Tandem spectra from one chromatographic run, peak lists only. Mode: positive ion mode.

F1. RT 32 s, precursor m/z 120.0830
(85.120 0.03) (87.031 0.03) (91.055 0.21) (91.085 0.03) (92.057 0.07) (93.065 0.05) (101.042 0.03) (102.046 0.14) (103.054 1.00) (104.056 0.16)
(105.056 0.04) (117.837 0.03) (118.065 0.19) (120.080 0.26)

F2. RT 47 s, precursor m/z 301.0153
(107.060 0.15) (108.068 0.24) (159.080 0.05) (168.054 0.07) (169.062 0.07) (185.082 0.60) (186.088 1.00) (187.092 0.12) (204.031 0.14) (206.028 0.05)
(219.043 0.09) (221.058 0.59) (222.062 0.09) (223.055 0.20)

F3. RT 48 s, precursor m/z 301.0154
(107.060 0.10) (108.067 0.24) (159.078 0.06) (169.062 0.12) (170.072 0.04) (185.081 0.55) (186.089 1.00) (187.091 0.11) (204.030 0.17) (206.029 0.06)
(219.042 0.07) (221.058 0.54) (222.064 0.11) (223.056 0.18)

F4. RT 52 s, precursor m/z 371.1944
(110.071 0.15) (129.104 0.32) (130.046 0.24) (146.088 0.22) (166.086 0.18) (174.085 0.16) (177.107 0.15) (200.102 0.36) (208.109 0.15) (224.105 0.19)
(242.114 0.14) (269.130 0.15) (280.155 0.17) (371.190 1.00)

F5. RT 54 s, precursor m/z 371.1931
(101.058 0.18) (120.081 0.10) (146.056 0.09) (148.074 0.09) (162.054 0.12) (171.073 0.09) (200.104 0.17) (224.113 0.11) (241.108 0.10) (283.127 0.09)
(293.158 0.13) (342.131 0.09) (369.177 0.13) (371.193 1.00)

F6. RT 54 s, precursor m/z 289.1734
(100.076 0.12) (101.059 0.22) (110.070 0.11) (131.081 0.15) (134.083 0.13) (162.074 0.11) (172.075 0.12) (189.126 0.29) (198.087 0.12) (214.087 0.12)
(221.026 0.12) (287.103 0.11) (287.141 0.11) (289.173 1.00)

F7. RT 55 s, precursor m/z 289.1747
(100.078 0.12) (101.061 0.43) (120.079 0.10) (133.075 0.09) (134.061 0.09) (143.121 0.15) (158.093 0.08) (166.084 0.11) (172.077 0.10) (177.070 0.09)
(189.124 0.15) (275.117 0.08) (287.159 0.10) (289.176 1.00)

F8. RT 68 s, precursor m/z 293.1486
(112.085 0.26) (119.051 0.21) (120.080 0.64) (129.103 0.22) (144.080 0.18) (147.044 1.00) (148.047 0.20) (164.094 0.20) (169.134 0.18) (188.069 0.18)
(211.154 0.59) (228.181 0.52) (255.189 0.18) (256.177 0.30)

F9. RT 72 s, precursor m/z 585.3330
(112.088 0.20) (188.066 0.25) (211.153 0.23) (215.137 0.15) (239.153 0.11) (244.130 0.14) (282.190 0.27) (284.114 0.12) (299.227 0.16) (354.176 0.17)
(371.204 1.00) (372.203 0.37) (568.311 0.14) (585.334 0.95)

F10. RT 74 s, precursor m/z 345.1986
(127.006 0.19) (129.101 0.33) (136.074 0.23) (140.038 0.19) (159.079 0.22) (163.041 0.20) (176.066 0.21) (186.112 0.27) (273.118 0.27) (284.129 0.38)
(285.134 1.00) (286.144 0.28) (325.165 0.20) (343.187 0.30)

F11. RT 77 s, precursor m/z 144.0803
(89.038 0.06) (91.052 0.14) (98.094 0.05) (103.056 0.12) (115.053 0.78) (116.058 0.10) (117.058 0.37) (118.067 0.10) (126.045 0.06) (127.002 0.05)
(127.054 0.19) (128.051 0.17) (142.063 0.25) (144.079 1.00)

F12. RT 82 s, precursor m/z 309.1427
(110.069 0.15) (120.078 0.11) (128.074 0.10) (129.101 0.16) (130.086 0.14) (135.040 0.24) (145.027 0.15) (145.069 0.11) (163.038 1.00) (164.041 0.20)
(164.066 0.11) (237.089 0.11) (249.069 0.11) (261.123 0.10)

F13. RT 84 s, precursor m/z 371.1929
(108.047 0.20) (110.074 0.13) (129.102 0.29) (144.080 0.29) (154.092 0.13) (175.053 0.13) (190.086 0.16) (197.164 0.22) (214.109 0.18) (223.107 0.15)
(227.168 0.14) (254.115 0.13) (283.142 0.14) (371.193 1.00)

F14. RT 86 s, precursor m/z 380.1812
(119.083 0.24) (120.079 1.00) (121.080 0.19) (136.074 0.29) (144.079 0.74) (145.085 0.22) (149.068 0.21) (181.050 0.21) (202.084 0.34) (219.152 0.27)
(333.165 0.21) (378.113 0.22) (378.173 0.32) (378.224 0.20)

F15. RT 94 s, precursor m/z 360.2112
(126.053 0.17) (129.104 0.17) (144.078 0.30) (148.050 0.17) (150.089 0.25) (182.099 0.17) (186.114 0.32) (199.184 0.35) (200.126 1.00) (209.093 0.21)
(218.138 0.29) (244.099 0.19) (307.166 0.20) (309.174 0.22)

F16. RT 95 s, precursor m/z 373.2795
(129.102 0.31) (130.051 0.14) (136.074 0.15) (144.081 0.23) (148.057 0.16) (152.073 0.15) (168.069 0.13) (199.183 0.15) (200.100 0.19) (214.094 0.14)
(228.166 0.13) (229.151 0.15) (244.165 0.13) (371.193 1.00)

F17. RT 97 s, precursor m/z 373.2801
(112.075 0.15) (129.101 0.37) (144.077 0.20) (152.145 0.15) (170.096 0.14) (182.078 0.13) (188.066 0.13) (197.167 0.14) (208.096 0.13) (242.189 0.17)
(261.164 0.13) (271.140 0.13) (283.138 0.14) (371.192 1.00)

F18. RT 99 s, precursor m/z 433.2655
(110.071 0.28) (129.102 0.22) (130.082 0.26) (145.076 0.23) (173.129 1.00) (174.134 0.42) (183.107 0.23) (187.103 0.26) (201.123 0.54) (243.104 0.24)
(256.091 0.26) (265.118 0.24) (273.134 0.30) (373.094 0.22)

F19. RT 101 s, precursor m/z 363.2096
(110.063 0.25) (120.079 0.32) (129.105 0.27) (150.089 0.32) (152.110 0.41) (168.100 0.51) (181.096 0.25) (186.110 1.00) (200.100 0.22) (200.126 0.93)
(218.140 0.30) (221.118 0.25) (263.176 0.24) (309.183 0.68)

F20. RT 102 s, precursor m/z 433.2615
(110.095 0.28) (120.080 0.26) (124.043 0.29) (128.117 0.31) (129.098 0.33) (136.070 0.26) (137.072 0.27) (173.096 0.26) (173.128 1.00) (187.107 0.59)
(201.121 0.63) (202.129 0.28) (233.148 0.34) (241.050 0.31)

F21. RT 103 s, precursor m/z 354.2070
(119.048 0.28) (120.080 0.29) (129.103 0.26) (136.074 1.00) (137.076 0.18) (138.055 0.22) (138.092 0.25) (141.065 0.21) (162.052 0.18) (166.087 0.17)
(186.090 0.18) (207.088 0.20) (237.124 0.20) (240.133 0.18)

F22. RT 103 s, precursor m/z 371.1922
(136.080 0.19) (143.077 0.18) (156.075 0.16) (164.073 0.15) (179.085 0.14) (187.104 0.22) (196.110 0.18) (210.118 0.14) (211.104 0.14) (216.099 0.14)
(221.100 0.17) (243.131 0.14) (270.123 0.14) (371.192 1.00)

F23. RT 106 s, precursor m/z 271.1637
(98.096 0.18) (108.047 0.17) (108.088 0.23) (110.073 0.27) (136.074 0.46) (138.062 0.17) (140.144 0.16) (156.100 0.19) (166.044 0.17) (186.087 0.25)
(216.128 0.16) (226.129 0.19) (247.100 0.23) (271.164 1.00)

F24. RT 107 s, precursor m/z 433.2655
(129.104 0.15) (130.063 0.12) (173.127 1.00) (174.133 0.17) (185.163 0.11) (187.107 0.19) (194.073 0.11) (200.092 0.11) (201.123 0.37) (209.045 0.13)
(219.070 0.11) (303.959 0.11) (311.168 0.12) (327.231 0.11)

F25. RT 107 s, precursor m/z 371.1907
(110.069 0.19) (129.100 0.18) (136.077 0.16) (138.055 0.20) (145.009 0.14) (199.177 0.18) (200.103 0.15) (211.156 0.14) (212.102 0.18) (229.157 0.16)
(255.097 0.15) (271.142 0.23) (342.158 0.15) (371.192 1.00)

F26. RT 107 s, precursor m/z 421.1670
(119.049 0.19) (120.082 0.21) (129.064 0.16) (129.096 0.18) (136.076 0.27) (144.083 0.19) (158.084 0.18) (159.090 0.17) (160.095 0.16) (169.051 0.16)
(195.110 0.18) (236.088 0.16) (347.123 0.19) (421.165 1.00)

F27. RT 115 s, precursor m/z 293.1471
(103.054 0.12) (107.049 0.09) (119.048 0.19) (120.080 0.52) (130.068 0.10) (144.080 1.00) (145.081 0.12) (146.060 0.09) (147.043 0.93) (148.048 0.17)
(186.090 0.09) (188.069 0.16) (237.122 0.10) (246.108 0.10)

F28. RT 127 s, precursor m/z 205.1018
(49.036 0.04) (116.048 0.27) (128.026 0.04) (132.042 0.05) (133.071 0.08) (134.058 0.14) (144.044 0.48) (145.039 0.04) (148.036 0.08) (161.159 0.05)
(162.053 1.00) (168.078 0.05) (177.115 0.04) (190.090 0.05)

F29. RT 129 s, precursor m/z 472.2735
(101.070 0.18) (162.057 0.18) (173.089 0.83) (173.126 1.00) (174.131 0.20) (182.119 0.19) (187.106 0.23) (201.122 0.50) (202.126 0.18) (217.039 0.19)
(229.111 0.20) (265.159 0.18) (277.046 0.24) (281.137 0.20)

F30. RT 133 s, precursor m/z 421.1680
(110.071 0.13) (120.082 0.13) (162.053 0.14) (201.104 0.10) (216.996 0.10) (223.103 0.09) (236.001 0.15) (263.147 0.10) (307.165 0.10) (316.064 0.13)
(332.057 0.15) (361.139 0.16) (403.164 0.18) (421.167 1.00)

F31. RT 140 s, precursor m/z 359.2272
(129.065 0.46) (129.104 0.38) (136.074 0.24) (138.091 0.42) (156.098 0.31) (182.128 0.42) (183.114 1.00) (196.143 0.60) (197.130 0.53) (201.121 0.41)
(202.121 0.27) (214.155 0.37) (215.138 0.33) (231.172 0.32)

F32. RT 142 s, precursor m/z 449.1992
(129.104 0.13) (132.081 0.15) (159.088 0.13) (164.105 0.18) (179.121 0.12) (187.113 0.19) (201.124 0.13) (222.103 0.13) (227.114 0.13) (229.116 0.15)
(231.097 0.15) (261.145 0.13) (279.140 0.15) (449.197 1.00)

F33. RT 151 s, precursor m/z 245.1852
(132.101 0.08) (142.064 0.06) (156.050 0.07) (159.093 0.09) (169.080 0.07) (170.060 0.44) (171.062 0.11) (180.066 0.07) (196.061 0.07) (197.071 1.00)
(198.074 0.39) (215.080 0.63) (216.084 0.23) (243.072 0.08)

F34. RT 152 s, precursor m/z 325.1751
(101.060 0.04) (107.061 0.08) (108.045 0.04) (110.070 0.03) (116.070 0.03) (189.101 0.21) (190.101 0.03) (191.064 0.03) (207.112 1.00) (208.114 0.09)
(209.119 0.03) (210.118 0.03) (225.123 0.07) (325.175 0.59)

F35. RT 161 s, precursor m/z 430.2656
(102.054 0.11) (110.075 0.15) (127.087 0.11) (129.103 0.12) (143.117 1.00) (144.122 0.12) (157.094 0.20) (159.090 0.20) (167.082 0.12) (171.113 0.50)
(203.137 0.15) (213.168 0.12) (228.133 0.19) (272.164 0.11)

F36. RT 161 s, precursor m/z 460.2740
(120.083 0.20) (129.100 0.41) (136.076 0.23) (157.131 0.44) (159.113 1.00) (160.118 0.18) (168.104 0.25) (185.127 0.37) (187.108 0.93) (187.145 0.19)
(200.128 0.36) (215.137 0.24) (218.137 0.20) (326.161 0.17)

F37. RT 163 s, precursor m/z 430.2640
(120.079 0.14) (127.082 0.18) (129.101 0.20) (130.049 0.13) (136.076 0.13) (140.109 0.16) (143.118 1.00) (155.079 0.14) (171.113 0.51) (185.168 0.13)
(197.126 0.18) (215.137 0.41) (228.135 0.28) (229.137 0.18)

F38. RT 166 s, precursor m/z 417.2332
(129.101 0.21) (141.065 0.16) (143.119 0.29) (157.098 0.20) (158.096 1.00) (181.053 0.17) (187.106 0.20) (188.070 0.32) (201.123 0.32) (214.084 0.48)
(223.152 0.16) (231.115 0.52) (276.142 0.17) (354.160 0.16)

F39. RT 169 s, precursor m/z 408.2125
(120.081 1.00) (121.084 0.18) (129.102 0.17) (136.079 0.16) (141.102 0.12) (148.061 0.14) (165.056 0.12) (181.098 0.12) (182.082 0.12) (183.113 0.12)
(200.138 0.26) (201.140 0.13) (233.162 0.26) (261.151 0.19)

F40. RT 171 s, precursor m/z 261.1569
(103.052 0.36) (107.047 0.17) (116.069 0.17) (120.081 1.00) (121.084 0.18) (129.102 0.36) (133.074 0.19) (136.072 0.32) (145.077 0.17) (154.995 0.16)
(157.083 0.19) (160.074 0.17) (188.072 0.30) (259.152 0.16)

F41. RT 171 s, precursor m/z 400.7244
(120.045 0.40) (120.080 1.00) (121.085 0.20) (129.105 0.31) (136.076 0.38) (181.045 0.26) (183.070 0.20) (208.105 0.23) (219.151 0.19) (232.141 0.41)
(254.158 0.29) (288.126 0.23) (312.168 0.23) (399.207 0.25)

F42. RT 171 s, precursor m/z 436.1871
(110.072 0.15) (120.079 0.26) (136.076 0.23) (143.116 0.17) (144.064 0.14) (155.080 0.17) (223.069 0.15) (225.168 0.23) (231.109 0.17) (287.112 0.20)
(361.147 1.00) (362.154 0.40) (418.164 0.15) (436.186 0.61)

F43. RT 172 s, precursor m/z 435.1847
(112.085 0.08) (120.081 0.07) (129.102 0.17) (155.066 0.09) (158.091 0.10) (183.145 0.09) (187.139 0.18) (225.169 0.14) (238.153 0.07) (287.111 0.14)
(361.147 0.48) (362.151 0.11) (433.203 0.08) (435.183 1.00)

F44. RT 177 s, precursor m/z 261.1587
(103.053 0.47) (104.054 0.15) (110.071 0.15) (116.070 0.23) (120.082 1.00) (123.045 0.17) (160.103 0.15) (164.073 0.14) (165.102 0.16) (187.038 0.14)
(195.057 0.15) (202.122 0.17) (242.080 0.14) (261.156 0.14)

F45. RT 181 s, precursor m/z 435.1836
(112.084 0.10) (120.082 0.18) (130.046 0.11) (136.076 0.12) (157.111 0.10) (235.114 0.09) (259.159 0.22) (288.120 0.11) (305.156 0.14) (322.184 0.13)
(361.145 0.21) (363.049 0.10) (418.241 0.11) (435.185 1.00)

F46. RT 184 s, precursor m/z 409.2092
(103.056 0.20) (120.080 1.00) (129.102 0.29) (136.076 0.53) (144.082 0.21) (146.058 0.21) (151.041 0.21) (159.096 0.20) (233.088 0.25) (233.162 0.20)
(250.120 0.36) (275.137 0.28) (293.150 0.67) (295.126 0.20)

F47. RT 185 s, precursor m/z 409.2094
(120.080 1.00) (129.103 0.36) (130.107 0.19) (136.076 0.96) (146.061 0.53) (148.065 0.21) (191.085 0.25) (216.065 0.27) (233.089 0.30) (233.159 0.35)
(250.117 0.64) (289.153 0.33) (293.152 0.20) (407.214 0.32)

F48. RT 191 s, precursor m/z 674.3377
(186.091 0.33) (187.072 0.61) (201.088 0.47) (201.122 0.76) (211.110 0.44) (244.093 1.00) (268.129 0.69) (297.158 0.57) (315.129 0.50) (325.148 0.39)
(454.198 0.63) (472.213 0.50) (543.246 0.56) (674.333 0.44)

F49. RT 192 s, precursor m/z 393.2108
(110.071 0.07) (120.081 0.08) (129.102 0.12) (136.076 0.13) (166.087 0.10) (181.096 0.07) (182.080 0.08) (185.125 0.07) (185.167 0.07) (199.054 0.13)
(277.129 0.10) (295.167 0.07) (391.189 0.19) (393.211 1.00)

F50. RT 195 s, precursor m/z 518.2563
(129.102 0.11) (136.077 0.14) (143.117 0.12) (173.130 0.10) (181.098 0.16) (187.108 1.00) (188.109 0.10) (195.114 0.12) (209.093 0.08) (240.135 0.12)
(265.119 0.13) (298.138 0.08) (369.177 0.08) (387.190 0.08)

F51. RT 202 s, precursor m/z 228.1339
(110.074 0.03) (127.055 0.05) (128.050 0.04) (145.065 0.04) (153.058 0.04) (154.065 0.52) (155.068 0.12) (179.059 0.06) (180.071 0.03) (181.076 1.00)
(182.079 0.23) (199.087 0.57) (200.088 0.13) (209.070 0.06)

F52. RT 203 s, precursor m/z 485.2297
(129.102 0.19) (180.103 0.78) (181.108 0.33) (182.117 0.27) (257.165 0.17) (294.147 0.20) (295.154 0.37) (296.161 0.23) (316.177 0.19) (317.181 0.22)
(350.196 0.24) (363.209 0.34) (423.229 1.00) (424.230 0.41)

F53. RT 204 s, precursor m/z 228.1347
(90.055 0.03) (127.053 0.06) (136.075 0.03) (146.067 0.04) (153.057 0.05) (154.065 0.43) (155.065 0.09) (179.063 0.04) (180.067 0.03) (181.076 1.00)
(182.078 0.21) (199.087 0.59) (200.087 0.10) (209.072 0.05)

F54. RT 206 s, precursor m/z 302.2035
(98.060 0.10) (110.073 0.17) (112.080 0.11) (130.068 0.10) (137.086 0.13) (143.118 1.00) (144.120 0.16) (145.072 0.10) (160.079 0.10) (166.126 0.11)
(182.051 0.10) (191.092 0.09) (286.063 0.10) (295.098 0.11)

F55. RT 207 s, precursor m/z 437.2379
(110.071 0.06) (120.081 0.08) (129.102 0.11) (130.051 0.04) (136.073 0.04) (166.084 0.05) (167.118 0.06) (205.125 0.05) (247.113 0.06) (248.113 0.07)
(249.114 0.05) (268.130 0.04) (418.239 0.05) (437.237 1.00)

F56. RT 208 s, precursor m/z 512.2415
(136.075 0.19) (213.126 0.07) (268.120 0.11) (269.122 0.09) (314.129 0.09) (315.124 0.09) (327.139 0.10) (341.150 0.11) (369.143 0.07) (372.134 0.09)
(373.144 0.08) (387.157 1.00) (388.160 0.29) (512.241 0.15)

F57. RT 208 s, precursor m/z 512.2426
(126.093 0.07) (136.077 0.10) (180.100 0.09) (187.071 0.08) (213.124 0.08) (245.078 0.08) (314.128 0.09) (315.130 0.06) (341.148 0.08) (372.134 0.08)
(387.157 1.00) (388.160 0.19) (389.163 0.08) (512.239 0.16)

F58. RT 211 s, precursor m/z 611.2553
(120.079 0.16) (136.077 0.15) (173.086 0.10) (200.142 0.10) (201.123 0.16) (229.119 0.09) (231.060 0.09) (244.129 0.12) (246.115 0.09) (262.126 0.13)
(265.133 0.09) (370.147 0.09) (417.180 0.13) (611.258 1.00)

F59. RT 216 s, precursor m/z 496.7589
(110.071 0.49) (120.081 1.00) (129.102 0.42) (136.077 0.86) (187.147 0.40) (199.183 0.73) (200.143 0.46) (227.120 0.49) (237.131 0.43) (254.159 0.45)
(292.129 0.44) (352.166 0.47) (488.254 0.75) (494.240 0.45)

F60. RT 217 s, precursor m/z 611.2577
(129.102 0.10) (136.076 0.12) (159.073 0.09) (169.137 0.10) (213.081 0.07) (215.143 0.10) (288.095 0.07) (315.145 0.09) (359.152 0.07) (417.178 0.28)
(418.169 0.09) (551.236 0.11) (593.254 0.10) (611.257 1.00)

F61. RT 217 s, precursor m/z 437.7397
(110.073 0.34) (112.087 0.41) (120.079 0.65) (129.104 0.48) (136.075 0.40) (137.059 0.30) (181.100 0.31) (193.101 0.32) (215.141 1.00) (219.138 0.28)
(243.111 0.37) (245.116 0.33) (249.123 0.28) (254.152 0.32)

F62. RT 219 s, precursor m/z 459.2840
(120.079 0.53) (129.104 0.44) (132.102 0.38) (136.076 0.96) (143.118 0.38) (144.067 0.38) (199.182 0.45) (201.130 1.00) (212.096 0.48) (215.139 0.85)
(229.118 0.60) (229.156 0.62) (254.135 0.40) (283.099 0.47)

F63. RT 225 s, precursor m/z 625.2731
(129.102 0.11) (136.076 0.10) (164.070 0.12) (182.083 0.16) (211.093 0.09) (243.083 0.09) (245.084 0.09) (303.050 0.12) (393.978 0.09) (540.008 0.12)
(607.264 0.12) (622.033 1.00) (623.036 0.37) (625.269 0.86)

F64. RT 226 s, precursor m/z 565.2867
(120.082 0.03) (129.103 0.02) (136.076 0.03) (148.061 0.02) (182.084 0.02) (247.147 0.02) (261.093 0.02) (278.114 0.02) (281.146 0.02) (283.092 0.02)
(288.118 0.02) (302.115 0.02) (334.134 0.02) (565.287 1.00)

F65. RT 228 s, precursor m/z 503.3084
(119.075 0.16) (129.104 0.36) (133.088 0.24) (136.075 1.00) (169.127 0.13) (171.115 0.21) (177.114 0.23) (180.103 0.25) (185.163 0.15) (215.141 0.18)
(240.135 0.15) (347.161 0.13) (387.145 0.14) (395.661 0.20)

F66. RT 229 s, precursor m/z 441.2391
(129.102 0.04) (187.145 0.05) (197.101 0.05) (215.138 0.13) (229.155 0.13) (239.107 0.06) (243.126 0.22) (244.132 0.11) (270.108 0.08) (285.130 0.05)
(298.144 0.05) (316.156 1.00) (317.159 0.22) (441.244 0.07)

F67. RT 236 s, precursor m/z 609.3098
(110.073 0.09) (120.079 0.11) (126.094 0.05) (129.101 0.05) (152.072 0.07) (152.105 0.05) (169.132 0.05) (177.109 0.05) (187.119 0.06) (200.055 0.05)
(245.080 0.05) (283.067 0.06) (320.124 0.05) (609.310 1.00)

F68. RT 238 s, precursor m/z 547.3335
(102.060 0.36) (120.080 0.68) (129.100 0.34) (136.075 0.76) (150.092 0.33) (174.091 0.45) (180.099 0.36) (200.131 0.36) (215.140 1.00) (263.138 0.34)
(269.133 0.34) (334.134 0.33) (423.137 0.39) (545.266 0.33)

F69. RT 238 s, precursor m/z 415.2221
(120.045 0.84) (141.101 0.15) (156.075 0.15) (157.135 0.52) (182.114 0.19) (185.124 0.22) (217.108 0.37) (229.154 0.15) (273.123 0.41) (275.116 0.16)
(276.123 0.19) (290.138 1.00) (291.141 0.22) (415.226 0.18)

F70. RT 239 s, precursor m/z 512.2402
(180.103 0.16) (258.076 0.08) (268.120 0.09) (313.120 0.14) (314.125 0.11) (326.125 0.14) (327.134 0.08) (341.151 0.19) (372.130 0.09) (373.140 0.08)
(387.155 1.00) (388.158 0.32) (389.161 0.08) (512.241 0.28)

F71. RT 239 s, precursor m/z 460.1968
(120.080 0.18) (137.061 0.26) (180.101 0.45) (201.123 0.19) (206.079 0.42) (215.138 0.18) (224.092 0.16) (229.118 0.22) (280.155 0.43) (292.118 0.23)
(306.134 0.59) (307.137 0.17) (324.144 0.31) (460.196 1.00)

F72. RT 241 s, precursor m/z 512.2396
(120.081 0.08) (126.091 0.10) (129.100 0.04) (188.070 0.05) (229.154 0.12) (313.120 0.10) (314.126 0.04) (341.149 0.08) (369.142 0.06) (372.136 0.07)
(373.141 0.05) (387.156 1.00) (388.160 0.20) (512.238 0.13)

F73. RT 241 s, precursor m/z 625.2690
(129.100 0.11) (155.073 0.14) (166.085 0.15) (224.094 0.14) (228.132 0.11) (289.954 0.11) (306.117 0.16) (393.970 0.13) (540.011 0.27) (558.022 0.11)
(622.030 1.00) (623.032 0.52) (623.292 0.12) (625.270 0.78)

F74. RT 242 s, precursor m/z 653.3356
(129.102 0.01) (136.073 0.02) (157.136 0.01) (215.142 0.01) (216.108 0.01) (222.119 0.01) (225.119 0.01) (233.146 0.01) (245.079 0.01) (247.110 0.01)
(305.189 0.01) (366.192 0.01) (374.117 0.01) (653.338 1.00)

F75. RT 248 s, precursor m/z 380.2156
(103.053 0.05) (120.080 1.00) (121.084 0.13) (130.061 0.04) (132.100 0.05) (155.069 0.04) (176.106 0.15) (180.102 0.05) (219.147 0.22) (220.148 0.07)
(221.124 0.06) (233.150 0.05) (235.099 0.05) (279.168 0.07)

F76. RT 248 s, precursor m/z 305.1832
(120.079 0.17) (121.088 0.11) (125.084 0.07) (134.093 0.11) (136.073 0.15) (138.091 0.15) (162.086 0.07) (180.101 1.00) (181.103 0.19) (215.061 0.08)
(232.114 0.07) (258.162 0.07) (259.139 0.07) (261.148 0.08)

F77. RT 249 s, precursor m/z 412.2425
(110.074 0.13) (120.079 0.38) (132.080 0.10) (136.075 0.19) (137.079 0.16) (145.081 0.13) (166.083 0.11) (176.095 0.11) (180.100 0.15) (233.163 0.17)
(238.124 0.11) (295.163 0.22) (310.081 0.10) (412.244 1.00)

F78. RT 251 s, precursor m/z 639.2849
(180.102 0.10) (199.103 0.10) (213.082 0.14) (227.102 0.10) (230.113 0.12) (236.109 0.17) (297.153 0.11) (315.132 0.23) (335.137 0.13) (377.177 0.12)
(379.200 0.11) (417.178 0.17) (637.262 0.11) (639.286 1.00)

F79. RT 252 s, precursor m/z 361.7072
(120.081 0.52) (128.106 0.21) (129.103 1.00) (130.066 0.23) (136.071 0.25) (151.077 0.28) (156.098 0.25) (160.077 0.24) (163.040 0.20) (166.089 0.23)
(173.125 0.48) (180.103 0.22) (208.123 0.20) (209.092 0.39)

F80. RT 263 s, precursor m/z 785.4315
(133.090 0.02) (141.063 0.01) (155.073 0.01) (174.094 0.01) (180.106 0.02) (187.112 0.02) (217.108 0.01) (303.153 0.01) (305.184 0.01) (328.148 0.02)
(351.195 0.02) (397.180 0.01) (470.157 0.01) (785.430 1.00)

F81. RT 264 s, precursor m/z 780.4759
(125.065 0.21) (131.075 0.27) (133.088 0.93) (155.074 0.78) (177.114 1.00) (217.115 0.30) (221.139 0.28) (261.142 0.21) (287.155 0.28) (305.190 0.34)
(397.188 0.26) (763.449 0.39) (764.438 0.30) (780.465 0.35)

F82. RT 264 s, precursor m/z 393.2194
(117.071 0.09) (118.067 0.17) (120.084 0.23) (130.067 0.16) (144.083 0.17) (155.072 0.07) (164.075 0.10) (166.065 0.08) (180.106 0.12) (190.090 0.61)
(205.134 0.09) (279.176 0.08) (351.178 1.00) (391.206 0.07)

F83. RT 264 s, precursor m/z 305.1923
(120.083 0.11) (121.091 0.13) (126.094 0.03) (134.099 0.03) (136.115 0.04) (138.094 0.14) (162.095 0.06) (180.105 1.00) (181.109 0.13) (243.117 0.02)

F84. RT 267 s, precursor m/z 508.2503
(120.081 0.27) (122.098 0.20) (174.057 0.19) (180.103 0.21) (182.119 1.00) (202.051 0.14) (247.182 0.23) (263.141 0.17) (265.142 0.19) (307.205 0.61)
(308.209 0.15) (318.175 0.22) (446.249 0.47) (447.251 0.17)

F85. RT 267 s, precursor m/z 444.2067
(101.062 0.26) (120.082 0.80) (121.085 0.38) (136.076 1.00) (137.078 0.26) (173.132 0.25) (180.103 0.77) (181.115 0.37) (256.142 0.23) (305.190 0.26)
(306.135 0.35) (318.131 0.26) (396.170 0.26) (444.207 0.77)

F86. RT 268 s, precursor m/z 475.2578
(120.082 0.16) (125.071 0.14) (162.088 0.10) (171.077 0.22) (180.102 0.77) (183.079 0.12) (215.138 0.10) (233.169 0.10) (265.160 0.12) (290.151 0.10)
(350.172 0.20) (415.232 0.09) (432.346 0.10) (475.258 1.00)

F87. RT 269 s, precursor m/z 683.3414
(120.081 0.48) (136.076 0.53) (159.093 0.47) (180.101 0.98) (185.092 0.60) (215.138 0.90) (219.150 0.49) (229.154 0.72) (243.135 0.43) (245.128 0.67)
(253.120 0.46) (330.197 0.46) (332.163 0.59) (350.172 1.00)

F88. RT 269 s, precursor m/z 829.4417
(133.057 0.04) (155.070 0.10) (156.077 0.05) (166.087 0.04) (173.082 0.06) (225.121 0.05) (255.120 0.04) (303.160 0.05) (332.086 0.08) (392.178 0.05)
(446.244 0.05) (478.127 0.04) (496.196 0.05) (829.444 1.00)

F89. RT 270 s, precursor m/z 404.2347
(120.080 0.62) (150.091 0.56) (168.103 0.86) (180.101 0.72) (188.070 0.50) (189.038 0.46) (194.097 0.68) (208.062 0.47) (228.101 0.47) (235.141 1.00)
(263.069 0.46) (281.153 0.49) (282.113 0.47) (381.194 0.46)

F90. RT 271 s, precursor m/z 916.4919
(140.107 0.07) (145.049 0.05) (155.072 0.02) (162.127 0.09) (163.055 0.02) (253.198 0.03) (394.312 0.03) (412.325 0.04) (430.334 0.05) (898.490 0.07)
(899.487 0.04) (900.484 0.03) (901.482 0.02) (916.492 1.00)

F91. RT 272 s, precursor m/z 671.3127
(155.071 0.21) (180.102 0.20) (215.138 0.19) (243.138 0.22) (343.164 0.48) (344.173 1.00) (345.173 0.18) (361.170 0.20) (465.229 0.21) (468.250 0.17)
(469.258 0.27) (546.221 0.18) (607.311 0.17) (671.309 0.43)

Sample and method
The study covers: Homo sapiens, Rattus norvegicus
Acquired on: maXis
Preparation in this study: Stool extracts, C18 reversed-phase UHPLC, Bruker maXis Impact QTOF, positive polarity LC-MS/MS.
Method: C18 RP-UHPLC, positive mode, Bruker maXis Impact
Material: stool
Title: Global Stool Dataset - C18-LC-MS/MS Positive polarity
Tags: Stool
Repository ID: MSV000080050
